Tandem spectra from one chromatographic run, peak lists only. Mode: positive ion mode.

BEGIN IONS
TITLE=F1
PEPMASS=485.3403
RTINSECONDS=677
97.0268 8
109.0924 10
123.0815 8
165.0838 9
296.1221 9
316.2579 9
321.2552 11
322.2714 16
327.2175 12
485.3406 100
END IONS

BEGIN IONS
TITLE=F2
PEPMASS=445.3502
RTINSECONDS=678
137.0887 11
149.0905 6
165.0488 6
165.0850 100
166.0864 14
177.0851 8
182.0719 5
203.0969 19
204.1022 7
205.1162 4
END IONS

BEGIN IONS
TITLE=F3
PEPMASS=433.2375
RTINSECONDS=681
135.1131 14
137.1260 16
147.1113 22
151.0677 59
217.1925 16
291.2210 13
356.8125 14
373.2195 57
374.2198 22
433.2358 100
END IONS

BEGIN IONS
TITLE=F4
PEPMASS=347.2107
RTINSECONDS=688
89.0043 33
104.9969 63
115.0156 22
133.0264 100
143.0096 68
145.0036 15
161.0179 26
234.9831 19
287.2199 28
309.1988 21
END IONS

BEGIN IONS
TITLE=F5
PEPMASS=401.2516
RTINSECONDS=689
147.1134 22
163.1369 13
239.9223 14
266.0865 14
270.0994 15
321.2234 14
326.8517 17
341.2471 18
399.2933 27
401.2501 100
END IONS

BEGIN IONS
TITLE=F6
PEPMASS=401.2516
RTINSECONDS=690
107.0819 18
133.0996 14
135.1114 15
156.1089 12
166.0821 12
189.0021 11
252.1183 11
258.2081 11
399.3033 18
401.2525 100
END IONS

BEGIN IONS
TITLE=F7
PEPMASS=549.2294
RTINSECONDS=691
419.2034 3
420.2076 5
421.2236 5
433.1860 5
449.2208 4
461.1805 4
493.2392 11
521.2330 31
522.2372 9
549.2292 100
END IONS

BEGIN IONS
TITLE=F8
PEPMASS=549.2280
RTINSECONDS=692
420.2152 5
433.1901 7
434.1823 5
461.1805 9
476.2039 5
493.2419 14
521.2349 55
522.2363 17
523.2410 7
549.2296 100
END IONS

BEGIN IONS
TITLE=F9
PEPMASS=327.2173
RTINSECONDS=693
59.9956 13
109.0945 33
121.0975 20
129.0623 28
147.1151 14
192.8645 16
202.8623 20
203.0111 14
208.0492 14
327.2161 100
END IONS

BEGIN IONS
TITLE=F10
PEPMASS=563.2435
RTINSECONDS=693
164.0730 3
310.2683 3
312.1329 3
459.2534 4
489.2135 3
500.1156 3
503.2256 3
504.2297 9
561.4117 4
563.2437 100
END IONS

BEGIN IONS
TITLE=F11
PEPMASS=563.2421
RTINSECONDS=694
124.0756 3
159.1053 3
434.8705 3
489.2151 3
491.2112 7
504.2359 13
505.2295 7
519.2245 3
561.3622 3
563.2426 100
END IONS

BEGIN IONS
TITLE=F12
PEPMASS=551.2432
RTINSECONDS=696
421.2204 5
423.2339 7
435.1976 7
461.1836 7
521.2285 11
522.2459 8
523.2490 29
524.2561 21
549.2285 39
551.2442 100
END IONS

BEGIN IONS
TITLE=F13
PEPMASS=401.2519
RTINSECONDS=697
109.0635 11
109.0975 8
113.0544 8
119.0796 9
123.1137 11
125.0168 14
133.0910 9
149.1305 8
162.1211 8
401.2519 100
END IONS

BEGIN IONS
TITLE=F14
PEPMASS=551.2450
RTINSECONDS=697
423.2335 4
463.1925 5
494.2137 3
495.2545 10
522.2389 4
523.2515 36
524.2526 12
525.2529 4
549.2359 9
551.2452 100
END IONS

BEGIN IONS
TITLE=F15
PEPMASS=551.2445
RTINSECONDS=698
423.2378 4
435.1997 5
463.1969 4
477.2073 3
495.2537 7
496.2565 4
523.2502 37
524.2509 13
549.2236 4
551.2447 100
END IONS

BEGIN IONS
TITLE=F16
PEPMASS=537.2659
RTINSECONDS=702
437.2512 10
438.2538 4
449.2136 3
508.2248 5
509.2719 44
510.2748 17
511.2736 3
522.2380 10
523.2429 3
537.2653 100
END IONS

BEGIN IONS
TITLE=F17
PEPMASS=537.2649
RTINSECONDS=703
436.2454 5
437.2513 10
438.2537 5
449.2128 3
508.2246 4
509.2711 45
510.2741 16
511.2772 4
522.2404 8
537.2654 100
END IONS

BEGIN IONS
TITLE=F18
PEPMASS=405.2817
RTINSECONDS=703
134.9724 9
137.0780 8
167.0575 9
193.0287 9
204.0204 8
235.9239 8
241.1180 9
274.1084 9
363.2018 8
405.2804 100
END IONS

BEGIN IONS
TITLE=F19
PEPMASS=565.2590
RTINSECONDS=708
184.0722 4
477.2223 4
507.2242 9
533.2247 8
536.2242 5
537.2618 5
538.2576 4
563.2533 12
563.3857 4
565.2615 100
END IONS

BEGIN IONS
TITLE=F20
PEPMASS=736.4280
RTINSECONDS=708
162.0169 16
165.0845 58
179.0420 56
180.0405 7
233.0505 20
308.0781 100
309.0833 16
310.0806 15
379.2650 9
405.2728 12
END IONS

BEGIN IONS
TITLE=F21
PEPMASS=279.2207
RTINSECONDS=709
103.0481 12
121.1051 12
129.9879 13
149.0161 100
186.0760 11
189.1580 11
217.1057 13
222.1084 21
237.0771 12
247.0376 13
END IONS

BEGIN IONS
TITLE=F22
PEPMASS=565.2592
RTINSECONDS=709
163.0437 5
266.2645 5
279.2206 5
507.2232 7
521.2326 6
533.2319 5
534.2397 6
535.2183 5
563.2391 12
565.2595 100
END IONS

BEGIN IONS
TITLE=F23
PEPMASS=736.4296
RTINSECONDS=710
162.0155 66
165.0837 71
179.0407 73
205.1058 11
233.0499 31
308.0787 100
309.0854 16
310.2749 12
379.2624 16
736.4210 13
END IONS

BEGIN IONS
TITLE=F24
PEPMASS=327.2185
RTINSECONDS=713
105.0639 19
123.1131 13
147.1119 12
167.1306 10
185.1911 11
210.0564 10
210.8754 12
243.8822 10
324.8112 11
327.2157 100
END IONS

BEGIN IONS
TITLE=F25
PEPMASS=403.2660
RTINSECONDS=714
109.0635 9
135.1159 10
173.0085 10
225.1120 10
343.1450 10
349.1136 11
355.2049 10
388.2391 10
401.2541 18
403.2647 100
END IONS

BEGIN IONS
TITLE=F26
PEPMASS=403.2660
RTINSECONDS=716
89.0751 11
102.0895 9
107.0795 9
132.9913 9
163.0735 9
215.8676 9
341.2054 8
343.2569 10
401.2483 10
403.2661 100
END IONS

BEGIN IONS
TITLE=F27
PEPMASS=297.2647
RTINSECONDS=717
95.0812 26
107.0815 48
109.0963 33
111.0755 32
121.0955 100
135.1100 91
149.1264 67
181.1498 25
247.2305 28
265.2412 29
END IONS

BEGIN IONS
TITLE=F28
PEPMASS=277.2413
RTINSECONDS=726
93.0453 12
113.0541 10
119.0811 15
121.0208 19
125.0524 10
137.0882 16
149.0173 100
151.1035 11
175.0702 11
203.0774 11
END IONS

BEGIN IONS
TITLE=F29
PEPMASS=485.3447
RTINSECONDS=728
163.1408 3
188.1485 2
211.1419 3
281.1014 4
288.8288 2
297.1440 2
449.7596 2
465.3291 4
483.3224 3
485.3423 100
END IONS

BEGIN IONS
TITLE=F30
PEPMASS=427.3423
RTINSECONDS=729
137.0925 13
149.0891 12
163.1088 12
165.0845 100
175.1020 11
177.0864 24
190.0828 16
191.0983 17
203.0982 12
205.1150 26
END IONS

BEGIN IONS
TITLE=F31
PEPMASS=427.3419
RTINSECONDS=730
159.1106 11
163.1055 21
165.0845 100
177.0840 21
187.1065 13
189.1195 11
191.1024 31
203.0960 16
205.1142 23
231.1303 16
END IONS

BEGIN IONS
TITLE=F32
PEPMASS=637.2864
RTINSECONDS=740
325.1978 30
327.2165 78
328.2231 31
335.2423 73
336.2459 26
337.0157 25
393.0681 45
525.1607 36
581.2285 100
582.2275 24
END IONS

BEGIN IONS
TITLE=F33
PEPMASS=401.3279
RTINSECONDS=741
109.0619 6
121.0609 3
137.0550 100
138.0579 12
151.0712 6
163.0698 14
164.0705 4
177.0849 39
178.0886 6
191.0994 8
END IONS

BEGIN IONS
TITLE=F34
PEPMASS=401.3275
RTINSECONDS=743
95.0819 4
109.0616 11
121.1038 4
121.9616 4
137.0547 100
138.0588 8
163.0696 11
177.0834 23
178.0867 4
191.1004 12
END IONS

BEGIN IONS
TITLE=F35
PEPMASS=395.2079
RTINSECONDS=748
116.9687 52
158.9902 72
170.9906 54
172.9817 52
173.0054 100
174.9829 80
184.9775 53
188.9987 86
199.0176 60
313.1543 49
END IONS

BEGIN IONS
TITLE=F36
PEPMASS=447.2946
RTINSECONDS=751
95.0835 19
149.0176 13
151.0721 34
165.0858 19
173.1278 12
183.0556 12
215.0998 12
351.3932 14
387.2726 13
447.2940 100
END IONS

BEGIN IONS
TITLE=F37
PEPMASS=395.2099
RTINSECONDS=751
158.9900 32
170.9897 63
173.0044 74
174.9835 100
176.9750 32
177.0009 33
184.9771 39
185.0069 35
187.0200 40
189.0000 72
END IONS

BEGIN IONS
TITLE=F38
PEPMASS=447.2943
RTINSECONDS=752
135.1099 6
139.0755 7
151.0731 11
152.0708 9
165.0839 15
358.3836 6
387.2852 17
388.2733 10
445.4333 6
447.2946 100
END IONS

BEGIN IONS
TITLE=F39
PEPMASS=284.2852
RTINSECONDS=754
93.0662 20
115.9608 19
121.0965 16
144.1296 24
202.8576 16
220.8620 15
238.8706 24
269.2075 17
282.2146 23
284.2855 100
END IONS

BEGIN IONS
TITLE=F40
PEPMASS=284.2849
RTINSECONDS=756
119.0843 11
157.0933 11
192.8634 13
210.8801 14
215.8841 13
220.8641 13
233.8931 14
238.8708 19
251.9189 12
284.2859 100
END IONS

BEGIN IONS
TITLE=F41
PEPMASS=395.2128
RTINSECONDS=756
158.9910 41
170.9904 46
173.0018 39
174.9842 100
184.9793 43
185.0029 46
186.9722 46
189.0007 56
203.0193 42
313.1577 40
END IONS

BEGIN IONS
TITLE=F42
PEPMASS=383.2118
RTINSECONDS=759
95.0817 12
98.9877 10
121.0945 16
135.1138 15
176.9845 10
187.0016 16
201.0130 10
322.3083 12
338.3334 17
383.2123 100
END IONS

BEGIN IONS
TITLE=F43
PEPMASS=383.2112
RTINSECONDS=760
101.0409 11
107.0826 13
155.0092 12
170.9919 12
172.9827 13
189.0027 16
198.1792 12
296.3177 11
321.3026 13
383.2094 100
END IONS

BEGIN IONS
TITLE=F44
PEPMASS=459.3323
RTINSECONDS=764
135.1118 6
149.0960 8
164.0765 6
165.0864 100
166.0911 17
177.0847 11
191.0984 16
205.1147 11
206.1189 6
401.2581 6
END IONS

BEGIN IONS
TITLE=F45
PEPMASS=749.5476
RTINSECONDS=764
149.1282 6
161.1286 6
195.1309 7
215.1735 7
243.2022 8
339.2564 18
357.2673 100
358.2733 32
359.2762 5
732.5701 6
END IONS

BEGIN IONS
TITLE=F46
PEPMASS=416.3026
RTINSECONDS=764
123.0777 6
151.0703 100
152.0738 15
161.1267 6
165.0842 7
177.0873 6
191.0990 29
205.1151 6
255.2059 5
273.2105 6
END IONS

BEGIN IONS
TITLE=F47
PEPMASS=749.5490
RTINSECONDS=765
181.1171 5
204.0786 5
243.2029 5
275.1913 11
321.2497 5
339.2580 12
357.2674 100
358.2690 41
732.5797 5
733.5544 6
END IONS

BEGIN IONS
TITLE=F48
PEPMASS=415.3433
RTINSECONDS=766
123.0780 5
135.0707 4
151.0706 100
152.0746 24
165.0844 5
177.0846 5
191.0998 22
192.1017 4
205.1146 5
273.2112 9
END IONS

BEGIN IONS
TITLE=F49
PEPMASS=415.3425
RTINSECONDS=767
123.0741 6
145.0961 6
151.0699 100
152.0688 10
165.1049 6
191.1009 19
192.1026 7
255.2051 8
273.2133 9
413.2027 7
END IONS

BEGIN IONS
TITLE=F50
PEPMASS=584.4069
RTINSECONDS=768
109.0980 72
119.0836 48
125.0905 38
145.0972 100
159.1110 43
171.1118 50
173.1256 39
175.1393 58
197.1251 45
221.1469 75
END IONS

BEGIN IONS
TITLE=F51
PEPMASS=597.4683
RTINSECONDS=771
104.1111 19
110.0528 21
115.0846 19
125.0911 19
180.1008 25
236.2353 25
319.2533 24
470.2588 22
595.3285 42
597.4675 100
END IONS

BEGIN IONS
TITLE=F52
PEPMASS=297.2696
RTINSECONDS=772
107.0875 66
115.9587 100
135.1126 60
165.0871 66
188.9984 64
196.8778 75
215.8907 58
233.8891 60
256.2567 58
280.2903 62
END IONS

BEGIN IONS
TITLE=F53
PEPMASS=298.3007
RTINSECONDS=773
117.9529 10
121.1001 8
144.1352 8
147.0010 9
169.0961 8
203.0699 10
215.8830 17
233.8842 10
256.2657 11
298.3015 100
END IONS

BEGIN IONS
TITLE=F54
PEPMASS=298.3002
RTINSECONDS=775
115.9624 22
116.0715 16
117.9660 29
135.1098 19
161.0539 16
210.8821 23
223.1176 26
228.2206 16
233.8909 19
298.3028 100
END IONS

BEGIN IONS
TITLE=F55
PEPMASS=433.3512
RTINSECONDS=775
123.0823 10
150.0629 11
151.0709 100
151.0985 16
152.0747 18
153.0753 10
165.0856 27
191.0993 12
204.1137 8
205.1149 10
END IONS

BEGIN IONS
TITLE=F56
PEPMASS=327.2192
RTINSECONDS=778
115.9588 17
116.9712 15
161.9556 11
166.1563 9
203.9007 10
220.8576 20
235.0665 10
238.8733 15
261.8830 10
327.2199 100
END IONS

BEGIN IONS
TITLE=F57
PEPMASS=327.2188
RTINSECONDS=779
192.8706 17
215.8886 17
217.8818 23
222.8644 30
230.8602 24
232.8588 15
233.8968 33
243.8760 21
325.2098 16
327.2182 100
END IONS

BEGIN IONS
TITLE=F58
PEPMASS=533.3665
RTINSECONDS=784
219.0040 13
251.0144 13
323.2414 14
335.0088 14
389.2908 17
407.2998 100
408.3048 48
413.0647 14
531.3130 16
531.5225 16
END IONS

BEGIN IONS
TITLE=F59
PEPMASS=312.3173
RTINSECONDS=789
92.1013 11
116.1039 19
130.1228 11
133.1134 11
197.1458 11
242.2429 11
295.2027 12
309.7593 12
310.2966 27
312.3170 100
END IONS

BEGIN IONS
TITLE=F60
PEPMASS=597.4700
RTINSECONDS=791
180.0964 10
248.1604 6
266.2745 7
301.2111 15
302.2091 6
312.3082 7
319.2537 10
441.3888 7
471.2549 6
597.4705 100
END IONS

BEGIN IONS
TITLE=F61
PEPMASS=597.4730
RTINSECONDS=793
180.0955 11
301.2077 23
302.2077 8
319.2545 19
345.1780 9
346.1775 10
470.2558 11
471.2492 8
595.3398 10
597.4732 100
END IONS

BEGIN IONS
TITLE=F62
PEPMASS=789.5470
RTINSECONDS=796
259.1194 2
357.2733 3
358.2733 4
397.2623 6
398.2735 2
415.2721 9
416.2823 4
433.2798 3
478.6598 2
789.5446 100
END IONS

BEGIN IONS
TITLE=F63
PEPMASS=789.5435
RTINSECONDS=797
180.0995 7
307.7937 8
321.2415 9
357.2809 8
358.2590 13
397.2642 17
413.2407 11
415.2686 10
787.5262 21
789.5439 100
END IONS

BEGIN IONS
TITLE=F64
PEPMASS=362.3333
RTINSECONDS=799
123.0749 18
123.1105 20
142.1178 16
147.1156 22
151.1101 21
166.1142 20
179.1371 27
181.1174 16
320.1915 17
362.3328 100
END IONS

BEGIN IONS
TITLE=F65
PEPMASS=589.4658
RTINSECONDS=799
247.2327 15
265.2461 9
288.1474 13
297.2623 7
299.1305 19
300.1335 17
301.1463 43
302.1501 14
587.4084 8
589.4667 100
END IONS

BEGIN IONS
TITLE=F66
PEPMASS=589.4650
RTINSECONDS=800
247.2301 15
265.2427 13
279.2254 13
288.1413 30
299.1311 35
301.1462 68
302.1540 27
364.2768 13
587.5480 21
589.4686 100
END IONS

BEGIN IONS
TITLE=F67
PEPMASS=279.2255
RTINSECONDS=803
121.0272 14
136.1109 11
147.1272 10
149.0183 100
176.0784 12
184.9279 11
194.0498 11
210.1133 11
222.0066 10
235.1013 9
END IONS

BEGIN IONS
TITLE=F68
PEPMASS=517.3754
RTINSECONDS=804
109.1017 9
215.1246 7
233.0728 7
237.1661 7
305.2503 8
309.3410 8
318.8878 7
515.3548 13
515.3989 13
517.3729 100
END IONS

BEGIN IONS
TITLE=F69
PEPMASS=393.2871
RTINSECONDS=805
121.0251 4
142.9982 3
149.0196 100
150.0233 14
167.0311 9
173.0068 4
213.1409 3
311.1476 3
364.3683 4
393.2909 19
END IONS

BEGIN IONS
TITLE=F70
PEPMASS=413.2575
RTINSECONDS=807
50.9386 9
132.0008 9
161.1304 12
162.1312 9
170.9997 20
184.8875 12
213.1642 9
301.1355 51
341.2721 18
413.2593 100
END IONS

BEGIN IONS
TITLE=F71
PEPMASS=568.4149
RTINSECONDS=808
143.0823 47
145.0974 100
157.0981 59
159.1126 53
173.1282 46
175.1444 72
185.1269 49
197.1265 84
209.1263 52
211.1452 59
END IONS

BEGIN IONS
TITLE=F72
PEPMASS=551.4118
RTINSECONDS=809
95.0832 36
119.0837 42
135.1125 44
157.0959 75
159.1125 67
171.1115 41
183.1127 47
523.2913 35
536.5237 48
549.2725 100
END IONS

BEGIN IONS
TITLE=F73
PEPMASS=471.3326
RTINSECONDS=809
118.1329 13
165.0957 11
177.1220 11
280.2220 10
321.9693 10
333.2225 10
416.3603 11
469.2176 10
469.3218 10
471.3362 100
END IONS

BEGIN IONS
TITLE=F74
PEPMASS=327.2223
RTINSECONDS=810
116.9692 11
210.8851 15
230.1298 11
230.8541 23
233.8903 13
234.2216 12
284.3366 12
324.3064 13
325.2059 25
327.2226 100
END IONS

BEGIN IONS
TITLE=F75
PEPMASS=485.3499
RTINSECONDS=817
135.1168 13
137.1242 9
152.9979 9
159.0909 9
169.0164 9
182.1493 9
183.0464 10
211.1696 9
483.3613 19
485.3497 100
END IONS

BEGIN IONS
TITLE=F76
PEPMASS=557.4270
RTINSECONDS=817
108.1146 7
121.1026 5
256.2661 7
268.9940 6
269.8064 6
270.2782 12
524.9710 7
536.5189 7
555.4018 6
557.4257 100
END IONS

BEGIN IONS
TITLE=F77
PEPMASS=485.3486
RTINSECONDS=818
135.1087 4
149.1352 4
163.1400 4
193.0461 4
216.9711 4
221.0364 4
359.1435 4
460.1688 4
483.3318 22
485.3478 100
END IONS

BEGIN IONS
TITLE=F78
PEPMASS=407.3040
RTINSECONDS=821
168.0072 12
175.1447 14
212.0686 11
230.1085 10
290.1241 11
317.2820 12
319.2529 11
360.3100 15
405.3141 13
407.3040 100
END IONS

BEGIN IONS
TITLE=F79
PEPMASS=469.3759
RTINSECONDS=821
107.0815 4
187.1485 3
188.1505 4
248.0294 3
261.1781 3
290.9234 3
310.2004 3
333.1862 3
431.3663 3
469.3765 100
END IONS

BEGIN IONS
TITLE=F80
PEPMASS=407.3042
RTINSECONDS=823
67.9251 8
109.0071 9
133.0993 9
184.9913 8
249.7511 8
251.1132 8
277.0865 8
295.1872 8
319.2500 17
407.3034 100
END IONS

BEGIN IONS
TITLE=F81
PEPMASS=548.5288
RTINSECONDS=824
149.1305 19
223.1991 15
236.2300 16
252.2658 21
253.1339 38
264.2624 100
265.2659 16
282.2710 50
299.1621 16
406.1903 17
END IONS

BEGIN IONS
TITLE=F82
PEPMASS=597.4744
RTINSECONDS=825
59.0841 18
133.0764 20
180.0915 19
264.2693 17
265.2621 15
301.1943 17
400.9155 14
525.2941 21
595.3697 20
597.4734 100
END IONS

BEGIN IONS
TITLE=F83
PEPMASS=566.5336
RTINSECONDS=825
236.2304 7
252.2616 11
253.2694 6
264.2621 100
265.2649 26
282.2732 19
283.2769 5
284.2826 4
292.2930 3
548.5283 5
END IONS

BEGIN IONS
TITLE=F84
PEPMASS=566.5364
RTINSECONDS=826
208.2040 3
236.2296 8
252.2616 14
253.2642 3
264.2625 100
265.2655 25
282.2725 15
283.2757 4
548.5222 5
549.5308 4
END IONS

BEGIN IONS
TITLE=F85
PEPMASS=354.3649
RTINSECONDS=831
50.9330 6
130.1220 11
158.1488 6
200.1916 8
211.9183 5
284.2880 56
285.2889 10
326.3284 5
352.3506 7
354.3656 100
END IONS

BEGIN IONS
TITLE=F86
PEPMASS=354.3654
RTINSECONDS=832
144.1363 8
149.0166 8
149.0918 8
162.0100 7
172.1667 10
227.1695 8
256.8820 8
284.2897 38
285.2911 20
354.3643 100
END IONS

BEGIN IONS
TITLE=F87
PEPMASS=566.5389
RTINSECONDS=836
208.1976 4
236.2318 9
252.2619 13
253.2621 4
264.2642 100
265.2675 18
266.2642 5
282.2701 21
292.2926 7
548.5447 9
END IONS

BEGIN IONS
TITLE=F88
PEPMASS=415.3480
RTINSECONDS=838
119.0868 12
135.0773 11
149.0923 10
151.0713 100
152.0720 10
177.0853 34
190.0969 12
191.1030 35
205.1196 13
206.1150 9
END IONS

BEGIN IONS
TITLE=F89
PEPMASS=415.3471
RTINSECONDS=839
151.0728 100
152.0737 13
159.1116 12
161.0911 13
165.0831 14
177.0854 34
177.1195 16
183.1754 15
191.1004 18
205.1156 10
END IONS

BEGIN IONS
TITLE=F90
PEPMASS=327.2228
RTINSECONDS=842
92.1231 8
101.1220 8
115.9607 9
187.2226 10
202.8589 9
215.8826 13
222.8696 13
230.8673 14
325.2055 14
327.2223 100
END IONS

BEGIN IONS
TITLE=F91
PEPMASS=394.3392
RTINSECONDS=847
106.0630 1
134.0937 15
135.0988 2
322.2444 3
323.2516 6
324.2589 1
336.2668 1
394.3394 100
END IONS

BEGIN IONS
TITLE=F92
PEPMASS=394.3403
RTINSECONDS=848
106.0645 1
133.0850 1
134.0938 20
135.0981 2
251.1610 1
322.2463 6
323.2530 5
324.2591 1
394.3402 100
END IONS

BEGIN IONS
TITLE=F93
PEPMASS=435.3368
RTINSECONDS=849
98.9818 13
116.1157 13
117.0730 15
137.0852 12
139.0682 17
251.1302 12
320.2634 12
371.2244 12
405.2794 12
435.3374 100
END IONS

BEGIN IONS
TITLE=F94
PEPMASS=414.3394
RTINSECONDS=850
108.0570 8
150.0651 28
151.0728 100
152.0759 18
165.0856 9
173.0937 8
177.0859 15
191.1020 19
205.1184 13
414.3401 31
END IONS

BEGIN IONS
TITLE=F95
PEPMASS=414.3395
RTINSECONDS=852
107.0477 8
125.0923 7
149.1003 6
150.0645 13
151.0714 100
152.0772 16
177.0880 10
191.1015 17
192.1083 7
201.1269 7
END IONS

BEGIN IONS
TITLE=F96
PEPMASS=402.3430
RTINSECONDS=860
121.0592 18
136.0487 41
137.0576 100
138.0639 26
149.0578 13
150.0647 25
163.0716 13
177.0880 66
191.0990 12
402.3437 58
END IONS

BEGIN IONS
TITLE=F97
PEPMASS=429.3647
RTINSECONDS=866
149.0928 17
163.1074 20
165.0878 100
166.0917 19
175.1064 11
177.0878 12
191.1010 22
201.1231 9
205.1174 11
219.1330 15
END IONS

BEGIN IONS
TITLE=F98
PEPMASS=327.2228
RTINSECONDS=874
115.9594 11
151.1453 9
215.8831 14
220.8661 16
233.8972 9
243.8925 10
263.8750 9
287.8950 9
325.2013 15
327.2217 100
END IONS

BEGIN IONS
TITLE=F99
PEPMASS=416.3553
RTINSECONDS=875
122.0717 8
150.0642 23
151.0722 100
152.0744 14
164.0759 7
177.0850 5
191.1016 18
192.1060 6
414.3638 6
416.3572 29
END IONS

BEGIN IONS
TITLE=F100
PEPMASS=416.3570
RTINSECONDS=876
122.0704 5
150.0647 24
151.0725 100
152.0772 17
164.0797 6
177.0878 4
191.1026 18
192.1055 3
205.1167 3
416.3571 30
END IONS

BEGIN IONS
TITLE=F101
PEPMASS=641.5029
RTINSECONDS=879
196.1750 9
212.2696 13
239.7490 12
321.2362 22
347.2164 17
363.2410 13
365.2603 11
516.3421 9
611.9749 14
641.5017 100
END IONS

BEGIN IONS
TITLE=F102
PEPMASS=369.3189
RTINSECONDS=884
183.1815 15
186.1099 14
187.1186 100
187.1535 17
213.1392 19
327.2317 15
328.2184 13
352.1842 13
354.2924 16
369.3185 95
END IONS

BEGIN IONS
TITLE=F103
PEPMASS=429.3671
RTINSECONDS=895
149.0937 8
163.1081 11
164.0801 18
165.0884 100
166.0914 11
177.0878 11
191.1029 10
205.1184 11
219.1336 5
429.3664 8
END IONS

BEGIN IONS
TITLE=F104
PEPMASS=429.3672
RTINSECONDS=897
149.0931 15
163.1085 16
164.0802 15
165.0880 100
166.0907 7
177.0874 11
191.1052 12
205.1197 9
219.1352 8
429.3684 8
END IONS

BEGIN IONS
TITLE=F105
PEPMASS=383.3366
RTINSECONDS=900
123.0847 7
174.1155 8
186.1145 14
187.1202 51
188.1267 16
190.9575 6
199.1062 6
368.3157 13
369.3289 8
383.3356 100
END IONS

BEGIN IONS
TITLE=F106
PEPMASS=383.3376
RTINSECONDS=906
174.1122 4
186.1129 7
187.1200 87
188.1221 12
199.1207 5
200.1259 5
213.1354 4
368.3130 10
369.3140 5
383.3373 100
END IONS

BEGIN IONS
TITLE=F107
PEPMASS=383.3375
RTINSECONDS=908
174.1092 3
186.1144 5
187.1204 76
188.1232 9
189.1264 2
199.1196 4
200.1237 8
213.1366 5
368.3130 11
383.3371 100
END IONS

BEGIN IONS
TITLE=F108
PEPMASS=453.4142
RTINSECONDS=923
156.9814 8
158.9701 8
166.9832 7
172.1390 7
176.9552 7
187.1158 8
243.9085 8
366.1818 8
451.3869 8
453.4181 100
END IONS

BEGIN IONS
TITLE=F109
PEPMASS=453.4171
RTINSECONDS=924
126.8964 11
142.1547 12
146.0488 11
155.0721 13
163.0865 11
164.0984 13
325.2601 12
369.4260 12
386.2479 13
453.4175 100
END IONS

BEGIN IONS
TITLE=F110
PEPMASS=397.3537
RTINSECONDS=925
174.9913 6
187.1217 62
188.1194 9
189.0008 6
200.1257 11
209.0618 6
213.1673 6
328.1128 6
382.3311 16
397.3530 100
END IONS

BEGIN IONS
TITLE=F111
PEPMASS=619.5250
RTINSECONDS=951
45.0422 5
321.2370 12
322.2455 5
323.2540 42
324.2562 11
325.2596 5
428.2386 4
617.4417 5
617.5093 18
619.5239 100
END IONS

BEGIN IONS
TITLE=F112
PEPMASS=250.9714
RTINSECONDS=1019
97.9938 18
115.9601 100
133.9693 33
149.9123 14
151.8601 11
152.9513 19
155.9734 11
188.9247 12
203.9340 16
224.9270 16
END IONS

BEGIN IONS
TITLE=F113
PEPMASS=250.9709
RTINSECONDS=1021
113.9634 12
115.9592 100
117.9572 12
126.1368 9
133.9680 11
134.9081 9
141.0272 10
165.0000 14
216.9109 9
242.8771 9
END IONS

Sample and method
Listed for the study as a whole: Homo sapiens, Rattus norvegicus
MS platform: maXis
Preparation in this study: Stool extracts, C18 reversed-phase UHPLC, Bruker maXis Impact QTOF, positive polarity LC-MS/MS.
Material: stool
Method: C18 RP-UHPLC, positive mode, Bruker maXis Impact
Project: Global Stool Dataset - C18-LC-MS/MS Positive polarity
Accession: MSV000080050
